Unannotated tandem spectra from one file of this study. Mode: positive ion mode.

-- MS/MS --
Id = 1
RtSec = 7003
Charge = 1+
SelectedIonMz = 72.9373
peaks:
42.034;198,
43.018;65,
44.013;23,
44.050;648,
45.053;154,
46.064;36,
55.935;464,
56.050;51,
57.058;75,
72.937;1000

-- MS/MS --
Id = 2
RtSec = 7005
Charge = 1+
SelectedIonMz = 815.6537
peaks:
184.074;45,
275.155;18,
321.244;6,
457.330;28,
593.262;18,
717.646;12,
756.471;15,
779.870;6,
815.652;1000

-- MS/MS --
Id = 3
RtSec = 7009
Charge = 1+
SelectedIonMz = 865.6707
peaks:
88.077;22,
90.092;68,
226.948;16,
265.074;12,
315.227;7,
585.310;12,
593.839;13,
780.559;12,
831.074;11,
865.667;1000

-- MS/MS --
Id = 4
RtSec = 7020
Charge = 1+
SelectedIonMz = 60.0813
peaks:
44.050;1000,
45.058;154,
60.081;102

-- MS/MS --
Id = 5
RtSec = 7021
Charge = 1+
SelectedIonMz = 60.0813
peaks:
43.017;26,
43.038;42,
44.050;1000,
45.058;461,
60.082;237

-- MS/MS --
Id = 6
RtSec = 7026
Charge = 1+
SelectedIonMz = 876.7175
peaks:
83.086;34,
100.112;927,
808.580;19,
876.712;1000

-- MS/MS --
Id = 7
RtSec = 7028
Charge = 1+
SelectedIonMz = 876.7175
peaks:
83.085;15,
100.112;485,
596.468;15,
876.712;1000

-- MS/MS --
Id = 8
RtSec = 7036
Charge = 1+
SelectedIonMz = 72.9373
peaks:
42.033;65,
43.017;46,
44.050;739,
45.033;138,
53.965;62,
55.935;1000,
56.051;43,
57.058;249,
70.066;108,
72.938;784

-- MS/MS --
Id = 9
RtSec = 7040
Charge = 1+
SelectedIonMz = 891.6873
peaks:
51.023;7,
123.115;13,
234.195;15,
469.112;8,
550.833;11,
614.625;13,
619.541;7,
783.565;8,
849.992;7,
891.686;1000

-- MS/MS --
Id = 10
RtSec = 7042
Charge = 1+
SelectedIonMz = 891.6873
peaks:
40.962;16,
83.085;8,
161.094;10,
242.923;10,
319.220;9,
545.549;9,
568.943;7,
593.508;21,
619.839;12,
891.686;1000

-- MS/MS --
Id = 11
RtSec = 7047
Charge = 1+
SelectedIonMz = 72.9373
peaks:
42.035;61,
44.050;798,
44.998;192,
45.034;123,
45.053;32,
55.935;969,
58.060;70,
72.937;1000

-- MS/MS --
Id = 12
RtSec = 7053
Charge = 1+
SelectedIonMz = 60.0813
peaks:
43.042;25,
44.050;1000,
45.058;305,
60.082;189

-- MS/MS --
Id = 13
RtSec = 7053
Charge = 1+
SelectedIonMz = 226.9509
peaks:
42.043;116,
86.097;32,
90.977;1000,
152.091;31,
166.872;125,
167.019;242,
167.858;57,
176.870;72,
211.114;61,
212.058;53

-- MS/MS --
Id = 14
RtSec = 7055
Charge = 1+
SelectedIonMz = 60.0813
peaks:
40.026;23,
44.050;1000,
45.058;369,
60.081;215

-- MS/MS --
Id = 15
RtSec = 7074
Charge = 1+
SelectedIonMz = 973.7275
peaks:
46.065;201,
79.052;33,
121.050;44,
362.931;41,
496.176;34,
702.864;28,
919.501;29,
941.633;27,
954.407;65,
973.724;1000

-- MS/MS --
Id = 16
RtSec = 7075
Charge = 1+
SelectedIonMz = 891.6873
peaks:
580.525;7,
649.434;8,
756.098;10,
884.023;7,
891.684;1000

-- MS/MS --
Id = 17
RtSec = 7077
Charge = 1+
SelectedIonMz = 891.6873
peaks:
517.162;5,
578.530;6,
823.657;6,
891.683;1000

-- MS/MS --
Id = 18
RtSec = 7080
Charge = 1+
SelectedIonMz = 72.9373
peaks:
42.035;578,
44.050;1000,
44.996;66,
45.052;58,
55.935;691,
56.051;67,
56.298;22,
58.042;45,
72.936;534

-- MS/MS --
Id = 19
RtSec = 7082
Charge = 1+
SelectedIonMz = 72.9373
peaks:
41.038;78,
42.034;222,
44.014;38,
44.050;708,
45.053;216,
55.935;566,
56.050;150,
72.938;1000

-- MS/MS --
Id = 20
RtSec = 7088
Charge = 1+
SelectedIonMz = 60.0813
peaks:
42.034;31,
44.050;1000,
45.058;745,
60.081;316

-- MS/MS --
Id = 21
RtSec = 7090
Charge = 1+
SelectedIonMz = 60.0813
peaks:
43.018;38,
44.050;1000,
45.058;434,
60.082;105

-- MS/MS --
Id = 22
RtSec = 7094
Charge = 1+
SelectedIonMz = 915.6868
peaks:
90.977;30,
100.113;13,
231.210;19,
339.280;15,
461.171;14,
603.530;37,
712.137;13,
779.602;18,
780.552;14,
915.681;1000

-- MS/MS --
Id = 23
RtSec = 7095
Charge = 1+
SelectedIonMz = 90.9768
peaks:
44.980;123,
57.935;255,
62.963;487,
65.038;1000

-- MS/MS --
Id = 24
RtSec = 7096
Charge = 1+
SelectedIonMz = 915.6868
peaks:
340.287;16,
575.497;24,
598.477;17,
602.508;26,
603.539;13,
604.525;28,
615.492;15,
616.513;11,
780.552;12,
915.683;1000

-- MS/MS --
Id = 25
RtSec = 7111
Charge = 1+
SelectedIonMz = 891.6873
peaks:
46.066;10,
226.950;10,
551.866;10,
614.539;8,
631.913;9,
634.885;6,
773.041;8,
833.585;9,
859.942;10,
891.683;1000

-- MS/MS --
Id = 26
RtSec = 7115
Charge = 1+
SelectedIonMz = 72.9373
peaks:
44.008;39,
44.051;481,
45.034;122,
45.045;83,
55.935;871,
70.065;153,
72.938;1000

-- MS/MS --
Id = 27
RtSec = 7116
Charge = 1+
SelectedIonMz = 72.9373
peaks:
44.050;1000,
45.033;42,
55.935;928,
72.937;421

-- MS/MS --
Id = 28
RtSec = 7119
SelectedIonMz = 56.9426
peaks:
42.035;1000,
56.941;872

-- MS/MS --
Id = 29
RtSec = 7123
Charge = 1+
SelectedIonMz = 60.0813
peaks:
43.018;44,
44.050;1000,
45.058;367,
60.081;188

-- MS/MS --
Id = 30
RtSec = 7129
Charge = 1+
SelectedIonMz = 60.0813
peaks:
43.019;47,
43.911;45,
44.050;1000,
45.058;359,
60.081;144

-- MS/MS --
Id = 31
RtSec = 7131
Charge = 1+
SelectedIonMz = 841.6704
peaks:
64.977;18,
158.960;10,
184.070;24,
226.951;19,
261.215;13,
272.175;31,
550.846;16,
647.887;11,
773.767;18,
841.665;1000

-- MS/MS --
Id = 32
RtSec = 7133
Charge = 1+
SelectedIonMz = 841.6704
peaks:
114.112;40,
184.072;16,
226.950;18,
412.843;18,
497.918;20,
566.870;28,
718.754;15,
796.448;16,
808.562;15,
841.671;1000

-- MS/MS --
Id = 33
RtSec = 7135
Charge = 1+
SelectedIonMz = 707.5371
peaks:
46.066;35,
95.083;13,
187.110;14,
200.950;16,
278.903;14,
339.191;132,
340.200;15,
369.345;43,
614.745;13,
707.536;1000

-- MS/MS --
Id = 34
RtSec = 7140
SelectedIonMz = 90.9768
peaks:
48.073;149,
62.964;142,
65.039;1000

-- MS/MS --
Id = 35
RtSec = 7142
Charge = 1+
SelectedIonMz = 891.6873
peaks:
46.066;17,
88.076;17,
89.118;16,
608.868;6,
619.845;6,
687.833;7,
756.548;9,
842.793;17,
846.689;10,
891.682;1000

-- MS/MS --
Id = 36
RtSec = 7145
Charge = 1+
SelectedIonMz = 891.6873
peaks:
90.092;10,
191.103;10,
226.943;8,
227.120;12,
589.601;10,
619.761;6,
736.606;6,
845.133;7,
859.987;6,
891.682;1000

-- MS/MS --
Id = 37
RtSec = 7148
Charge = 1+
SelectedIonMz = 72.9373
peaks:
42.034;471,
44.014;137,
44.050;1000,
45.000;39,
45.034;120,
45.054;69,
55.935;876,
57.057;24,
72.937;985

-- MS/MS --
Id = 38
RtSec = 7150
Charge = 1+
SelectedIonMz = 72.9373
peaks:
44.014;175,
44.050;731,
44.997;106,
55.935;1000,
56.049;90,
57.057;66,
58.043;130,
58.065;64,
72.937;862

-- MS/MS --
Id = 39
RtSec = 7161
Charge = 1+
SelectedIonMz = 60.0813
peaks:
42.034;48,
43.018;48,
44.050;1000,
45.058;194,
60.081;339

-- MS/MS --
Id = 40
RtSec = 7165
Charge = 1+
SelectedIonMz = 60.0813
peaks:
43.019;74,
44.050;1000,
44.076;20,
45.058;60,
60.081;175

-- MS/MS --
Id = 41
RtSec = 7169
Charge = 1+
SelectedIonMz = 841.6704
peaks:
104.106;36,
491.824;31,
628.779;19,
635.414;12,
637.914;16,
671.457;14,
786.494;13,
810.144;9,
813.627;12,
841.667;1000

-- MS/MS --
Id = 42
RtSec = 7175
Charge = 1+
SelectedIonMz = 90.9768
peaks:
57.057;68,
61.084;502,
65.039;1000,
72.079;534,
72.935;79

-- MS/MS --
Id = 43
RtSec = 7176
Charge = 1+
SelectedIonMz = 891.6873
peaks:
88.112;25,
97.062;19,
230.133;8,
472.897;7,
552.835;6,
659.255;7,
881.969;7,
891.683;1000

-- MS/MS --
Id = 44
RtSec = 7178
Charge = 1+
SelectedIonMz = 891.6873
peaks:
81.069;15,
89.108;7,
114.099;7,
125.040;6,
319.216;8,
428.833;9,
550.793;19,
562.966;7,
889.770;15,
891.682;1000

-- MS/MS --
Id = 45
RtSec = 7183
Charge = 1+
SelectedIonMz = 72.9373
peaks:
42.034;129,
43.019;89,
44.050;669,
44.631;29,
45.054;140,
55.055;41,
55.935;547,
56.050;25,
70.065;145,
72.937;1000

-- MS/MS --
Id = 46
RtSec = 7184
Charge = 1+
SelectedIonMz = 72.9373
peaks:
42.035;82,
43.019;181,
44.013;70,
44.050;333,
45.034;78,
45.051;20,
55.934;980,
57.058;142,
70.063;29,
72.937;1000

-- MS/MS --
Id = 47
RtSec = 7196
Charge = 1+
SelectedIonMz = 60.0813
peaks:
43.019;24,
44.050;1000,
45.058;467,
60.081;158

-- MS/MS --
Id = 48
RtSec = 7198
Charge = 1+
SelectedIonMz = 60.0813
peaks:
43.019;58,
44.050;1000,
45.058;298,
47.870;49,
60.080;102

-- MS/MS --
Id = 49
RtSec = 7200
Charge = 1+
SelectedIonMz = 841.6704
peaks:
413.994;10,
430.913;11,
540.887;8,
599.500;8,
627.899;14,
756.404;7,
773.871;9,
792.441;8,
800.797;9,
841.668;1000

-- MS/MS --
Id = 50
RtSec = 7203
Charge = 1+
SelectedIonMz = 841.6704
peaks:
137.133;9,
247.275;21,
319.218;12,
561.479;8,
569.849;10,
637.677;6,
728.829;9,
756.653;12,
783.473;8,
841.666;1000

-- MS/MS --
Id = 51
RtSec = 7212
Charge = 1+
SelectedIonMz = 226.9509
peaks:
43.018;80,
73.028;44,
90.977;1000,
114.089;76,
134.861;30,
167.014;137,
184.204;37,
197.026;63

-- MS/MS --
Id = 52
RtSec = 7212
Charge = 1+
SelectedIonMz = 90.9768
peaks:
44.050;474,
65.039;1000,
72.938;53,
73.929;117

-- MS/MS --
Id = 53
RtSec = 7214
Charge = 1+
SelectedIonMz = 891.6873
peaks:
64.978;27,
223.113;21,
226.948;45,
440.852;22,
591.536;16,
620.129;31,
816.059;23,
857.501;19,
874.410;22,
891.685;1000

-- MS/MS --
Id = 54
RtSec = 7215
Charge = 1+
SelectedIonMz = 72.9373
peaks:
42.035;219,
44.050;621,
55.935;751,
56.049;67,
58.029;71,
72.937;1000

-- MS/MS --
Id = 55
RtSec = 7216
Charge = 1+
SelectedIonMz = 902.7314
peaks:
55.054;31,
83.086;46,
100.112;1000,
101.115;33,
902.727;775

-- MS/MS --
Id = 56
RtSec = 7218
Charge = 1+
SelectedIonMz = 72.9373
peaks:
42.034;266,
43.018;76,
44.050;694,
44.997;145,
45.033;53,
55.935;1000,
56.048;33,
56.241;22,
57.058;31,
72.937;367

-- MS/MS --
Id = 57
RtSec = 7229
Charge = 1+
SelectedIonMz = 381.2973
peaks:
90.976;254,
133.087;94,
147.077;298,
193.195;136,
231.941;99,
239.178;83,
263.165;298,
321.038;129,
351.182;91,
381.299;1000

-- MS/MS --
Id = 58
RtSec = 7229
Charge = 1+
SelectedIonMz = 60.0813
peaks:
43.018;22,
44.050;1000,
45.058;473,
60.082;177

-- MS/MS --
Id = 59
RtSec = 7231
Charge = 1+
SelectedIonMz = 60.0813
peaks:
43.018;36,
44.050;1000,
45.058;394,
60.081;239

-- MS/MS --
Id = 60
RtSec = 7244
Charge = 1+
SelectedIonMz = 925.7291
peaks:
46.066;170,
47.069;5,
325.209;5,
623.498;6,
645.482;5,
925.726;1000

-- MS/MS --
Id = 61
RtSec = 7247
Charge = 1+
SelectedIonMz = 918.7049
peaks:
40.961;14,
442.873;9,
599.794;10,
603.542;8,
646.561;9,
783.556;9,
806.699;9,
850.548;9,
865.990;7,
918.701;1000

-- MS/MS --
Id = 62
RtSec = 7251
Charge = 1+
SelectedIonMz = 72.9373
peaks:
42.034;323,
43.019;23,
43.037;36,
44.050;1000,
44.998;67,
45.034;125,
46.066;62,
55.935;504,
57.058;21,
72.937;806

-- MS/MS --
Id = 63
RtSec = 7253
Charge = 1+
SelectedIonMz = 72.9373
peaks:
42.033;134,
42.312;37,
43.055;95,
44.050;840,
44.186;18,
45.034;54,
55.935;873,
56.049;140,
72.937;1000

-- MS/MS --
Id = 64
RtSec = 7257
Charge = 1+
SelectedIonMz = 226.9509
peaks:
55.054;41,
71.085;187,
73.040;26,
90.977;1000,
137.006;99,
166.872;136,
170.041;33,
193.021;45,
197.026;38

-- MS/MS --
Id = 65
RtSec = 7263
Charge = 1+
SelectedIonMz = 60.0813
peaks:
44.050;1000,
45.058;384,
60.082;309

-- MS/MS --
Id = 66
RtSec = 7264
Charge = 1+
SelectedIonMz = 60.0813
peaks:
44.050;1000,
44.082;21,
45.058;249,
60.082;175

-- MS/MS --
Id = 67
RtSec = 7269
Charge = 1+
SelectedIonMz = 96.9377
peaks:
46.987;449,
47.013;25,
54.046;180,
54.937;43,
55.946;1000,
64.978;508

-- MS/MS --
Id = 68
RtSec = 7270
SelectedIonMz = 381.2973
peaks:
46.065;1000,
90.974;412,
114.089;676,
179.101;451,
244.898;631,
311.240;362,
323.928;527,
340.203;281,
346.272;262,
350.239;301

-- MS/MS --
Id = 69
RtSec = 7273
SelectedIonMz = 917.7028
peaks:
161.130;7,
241.089;6,
917.699;1000

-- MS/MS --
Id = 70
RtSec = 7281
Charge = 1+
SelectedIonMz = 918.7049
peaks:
40.961;17,
90.091;10,
534.872;8,
597.479;9,
606.527;9,
611.435;10,
782.921;9,
851.714;24,
869.098;8,
918.701;1000

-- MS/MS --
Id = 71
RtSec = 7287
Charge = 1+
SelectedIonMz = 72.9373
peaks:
44.050;289,
45.054;94,
55.934;968,
56.186;43,
72.937;1000

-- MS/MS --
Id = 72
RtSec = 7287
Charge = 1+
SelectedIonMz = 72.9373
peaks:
41.027;92,
42.035;149,
43.017;23,
44.050;523,
45.032;22,
55.056;76,
55.934;1000,
56.050;219,
57.058;117,
72.937;546

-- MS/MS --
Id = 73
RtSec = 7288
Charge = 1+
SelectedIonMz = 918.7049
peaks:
40.962;15,
90.092;10,
226.952;12,
592.838;9,
619.574;9,
759.505;8,
782.658;8,
851.705;24,
873.781;10,
918.702;1000

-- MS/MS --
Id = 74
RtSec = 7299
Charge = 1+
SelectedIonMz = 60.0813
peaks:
42.035;48,
43.019;24,
44.050;1000,
45.058;203,
60.081;72

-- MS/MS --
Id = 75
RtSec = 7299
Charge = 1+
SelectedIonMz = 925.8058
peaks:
46.066;1000,
47.069;44,
74.097;22

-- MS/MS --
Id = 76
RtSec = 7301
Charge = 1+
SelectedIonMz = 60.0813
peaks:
43.019;69,
43.029;28,
44.050;1000,
45.058;367,
60.080;116

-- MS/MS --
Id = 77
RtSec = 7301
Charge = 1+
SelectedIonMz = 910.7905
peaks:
64.977;32,
226.951;27,
282.230;21,
369.339;20,
432.892;26,
601.522;27,
613.440;35,
651.513;36,
892.837;21,
910.786;1000

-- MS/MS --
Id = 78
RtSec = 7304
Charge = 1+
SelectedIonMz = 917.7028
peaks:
44.051;13,
75.100;7,
885.468;7,
917.699;1000

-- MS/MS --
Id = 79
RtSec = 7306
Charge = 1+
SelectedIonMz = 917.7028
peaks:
88.110;12,
234.837;10,
321.130;6,
578.828;9,
820.497;6,
917.699;1000

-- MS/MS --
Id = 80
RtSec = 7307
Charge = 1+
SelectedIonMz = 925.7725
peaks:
46.066;1000,
47.068;64,
74.096;24

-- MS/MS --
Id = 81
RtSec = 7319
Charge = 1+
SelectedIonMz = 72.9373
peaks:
42.035;186,
43.018;151,
43.042;153,
44.013;187,
44.050;662,
44.998;37,
45.035;159,
55.934;520,
57.058;154,
72.937;1000

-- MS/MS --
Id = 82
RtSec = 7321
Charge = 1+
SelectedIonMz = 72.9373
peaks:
41.039;212,
42.035;104,
44.050;1000,
44.996;112,
45.034;225,
45.053;130,
55.935;774,
56.049;150,
70.064;154,
72.938;933

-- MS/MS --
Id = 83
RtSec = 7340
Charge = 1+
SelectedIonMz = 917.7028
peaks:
88.111;163,
90.093;35,
139.073;15,
282.020;15,
486.798;17,
637.933;25,
713.843;17,
781.549;18,
851.564;14,
917.697;1000

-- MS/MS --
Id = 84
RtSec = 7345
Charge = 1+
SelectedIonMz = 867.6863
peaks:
89.060;8,
255.102;5,
611.446;6,
867.682;1000

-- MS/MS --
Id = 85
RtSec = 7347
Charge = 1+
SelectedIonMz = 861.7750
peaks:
199.175;55,
430.910;101,
454.862;102,
599.486;32,
605.430;25,
719.093;76,
738.875;46,
786.156;40,
843.840;29,
861.770;1000

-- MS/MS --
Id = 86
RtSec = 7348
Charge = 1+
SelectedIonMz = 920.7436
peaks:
111.117;53,
311.234;62,
575.503;288,
576.509;54,
599.505;51,
601.523;65,
649.518;61,
852.712;1000,
853.712;122,
903.741;67

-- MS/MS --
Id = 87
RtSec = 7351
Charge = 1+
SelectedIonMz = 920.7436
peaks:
90.090;74,
226.947;65,
293.223;60,
311.235;82,
575.503;560,
621.487;59,
647.497;127,
852.710;1000,
853.721;100,
903.738;77

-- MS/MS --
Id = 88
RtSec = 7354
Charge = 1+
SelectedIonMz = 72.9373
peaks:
42.033;33,
44.014;209,
44.050;440,
55.935;796,
56.049;82,
71.072;25,
72.937;1000

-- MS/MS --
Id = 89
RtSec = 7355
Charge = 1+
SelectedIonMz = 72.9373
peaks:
42.034;175,
43.001;63,
43.019;196,
44.050;394,
44.998;76,
45.054;158,
55.935;736,
56.051;155,
57.057;152,
72.937;1000

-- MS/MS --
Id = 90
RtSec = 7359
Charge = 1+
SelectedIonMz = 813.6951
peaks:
83.085;30,
158.965;56,
184.072;127,
226.948;37,
463.161;20,
474.815;14,
606.550;22,
715.370;24,
770.844;26,
813.691;1000

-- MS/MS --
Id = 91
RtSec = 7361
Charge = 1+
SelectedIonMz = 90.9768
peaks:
45.046;102,
47.011;305,
47.068;123,
62.962;47,
65.038;1000,
72.079;45,
72.935;177

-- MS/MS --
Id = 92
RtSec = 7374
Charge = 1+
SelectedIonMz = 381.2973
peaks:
119.048;297,
121.047;413,
146.911;241,
155.993;233,
216.980;113,
244.976;527,
293.167;307,
349.230;248,
353.212;124,
381.295;1000

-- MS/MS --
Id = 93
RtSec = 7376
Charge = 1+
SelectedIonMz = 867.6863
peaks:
362.927;12,
554.840;7,
595.466;6,
597.474;10,
613.454;9,
867.683;1000

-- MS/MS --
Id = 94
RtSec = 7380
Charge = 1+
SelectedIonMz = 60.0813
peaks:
43.018;85,
44.050;1000,
45.058;485,
60.082;181

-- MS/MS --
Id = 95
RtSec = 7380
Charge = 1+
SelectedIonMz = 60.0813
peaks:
44.050;1000,
45.058;366,
60.081;151

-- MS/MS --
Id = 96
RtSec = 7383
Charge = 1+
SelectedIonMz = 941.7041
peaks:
424.898;26,
532.858;13,
619.706;14,
661.416;23,
669.874;20,
738.774;15,
806.586;21,
896.713;19,
911.410;19,
941.701;1000

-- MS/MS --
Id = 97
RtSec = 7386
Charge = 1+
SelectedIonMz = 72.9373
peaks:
41.039;61,
42.034;80,
43.245;21,
44.050;802,
45.034;172,
45.047;93,
55.935;643,
57.055;34,
57.142;25,
72.937;1000

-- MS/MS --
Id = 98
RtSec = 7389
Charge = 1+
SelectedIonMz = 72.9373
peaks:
42.035;275,
43.003;148,
43.055;54,
44.013;88,
44.050;953,
46.066;87,
55.935;707,
56.049;178,
70.064;171,
72.937;1000

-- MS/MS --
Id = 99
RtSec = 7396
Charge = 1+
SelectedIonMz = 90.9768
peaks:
46.038;535,
46.057;84,
46.986;57,
56.937;233,
57.936;246,
62.016;256,
62.981;125,
65.039;1000,
73.932;229

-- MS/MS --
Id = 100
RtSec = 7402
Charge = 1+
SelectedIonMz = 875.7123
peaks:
46.066;405,
47.070;27,
149.129;13,
226.952;34,
325.213;14,
588.506;10,
619.465;19,
620.469;10,
808.585;17,
875.707;1000

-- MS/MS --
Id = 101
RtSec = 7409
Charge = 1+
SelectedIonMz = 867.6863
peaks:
611.448;11,
731.825;6,
742.547;7,
758.962;10,
773.399;8,
867.683;1000

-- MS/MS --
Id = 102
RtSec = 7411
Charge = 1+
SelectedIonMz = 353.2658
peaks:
72.080;103,
73.041;139,
90.977;1000,
91.979;301,
152.042;128,
217.079;146,
271.097;261,
275.073;154,
307.264;188,
353.263;645

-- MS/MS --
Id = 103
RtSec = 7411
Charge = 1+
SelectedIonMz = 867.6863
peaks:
158.966;8,
203.205;7,
224.932;12,
226.951;11,
584.597;7,
613.472;8,
693.638;12,
760.745;16,
844.723;11,
867.680;1000

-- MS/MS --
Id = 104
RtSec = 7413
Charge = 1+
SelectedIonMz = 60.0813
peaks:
40.092;21,
44.050;1000,
45.058;505,
60.081;174

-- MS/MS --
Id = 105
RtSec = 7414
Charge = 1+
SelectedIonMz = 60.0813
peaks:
43.018;33,
44.050;1000,
45.058;379,
60.082;305

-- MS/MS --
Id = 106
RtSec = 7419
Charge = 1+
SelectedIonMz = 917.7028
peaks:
158.963;48,
226.947;16,
332.966;30,
431.910;25,
659.278;27,
781.550;32,
816.821;16,
855.822;19,
902.342;23,
917.700;1000

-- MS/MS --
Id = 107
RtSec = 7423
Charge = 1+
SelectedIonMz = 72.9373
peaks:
42.034;271,
43.030;109,
44.051;664,
45.052;186,
55.935;791,
55.970;18,
56.050;245,
57.058;88,
58.042;143,
72.937;1000

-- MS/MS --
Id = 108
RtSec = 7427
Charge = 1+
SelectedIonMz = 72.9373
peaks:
42.034;407,
43.042;76,
44.050;927,
44.997;102,
46.066;83,
55.935;1000,
57.057;89,
57.260;24,
70.066;62,
72.937;515

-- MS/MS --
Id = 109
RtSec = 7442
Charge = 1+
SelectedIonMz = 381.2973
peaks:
73.039;386,
83.087;162,
117.961;158,
165.161;131,
221.135;191,
243.840;172,
294.173;95,
325.253;135,
338.188;252,
381.295;1000

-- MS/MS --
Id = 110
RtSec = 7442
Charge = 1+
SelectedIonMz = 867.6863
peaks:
226.949;49,
336.703;6,
383.160;22,
553.630;10,
554.823;16,
565.514;13,
687.647;6,
824.963;7,
862.520;10,
867.681;1000

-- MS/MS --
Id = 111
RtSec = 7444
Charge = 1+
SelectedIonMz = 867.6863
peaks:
226.944;10,
242.941;11,
438.882;9,
444.867;17,
595.865;10,
716.749;17,
813.775;13,
821.510;12,
844.829;11,
867.683;1000

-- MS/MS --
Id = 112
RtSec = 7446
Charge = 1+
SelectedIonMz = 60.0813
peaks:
43.017;49,
44.050;1000,
45.058;285,
60.082;137

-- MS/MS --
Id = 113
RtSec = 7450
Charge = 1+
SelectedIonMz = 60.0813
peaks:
44.050;1000,
45.058;368,
60.081;169

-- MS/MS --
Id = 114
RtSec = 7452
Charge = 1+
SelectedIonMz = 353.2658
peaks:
72.080;154,
80.948;316,
85.100;253,
90.090;429,
94.039;195,
134.987;340,
186.218;392,
204.810;201,
233.062;379,
353.264;1000

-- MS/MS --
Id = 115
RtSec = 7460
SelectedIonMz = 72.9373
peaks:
41.038;105,
42.035;41,
43.042;23,
44.050;1000,
44.997;140,
45.055;101,
55.935;718,
56.049;77,
72.938;826

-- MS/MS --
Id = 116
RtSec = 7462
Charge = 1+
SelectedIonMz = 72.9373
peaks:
42.034;209,
43.039;113,
44.050;1000,
45.034;30,
55.935;353,
56.051;23,
71.069;69,
72.937;455

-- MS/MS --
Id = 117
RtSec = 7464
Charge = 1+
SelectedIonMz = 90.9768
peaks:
62.984;316,
65.039;1000,
65.065;23,
82.942;40

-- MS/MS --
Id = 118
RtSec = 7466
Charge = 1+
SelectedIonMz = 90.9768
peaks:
41.027;39,
44.050;267,
63.022;147,
65.038;1000

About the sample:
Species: Homo sapiens
MS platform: 6545 Q-TOF LC/MS
Study: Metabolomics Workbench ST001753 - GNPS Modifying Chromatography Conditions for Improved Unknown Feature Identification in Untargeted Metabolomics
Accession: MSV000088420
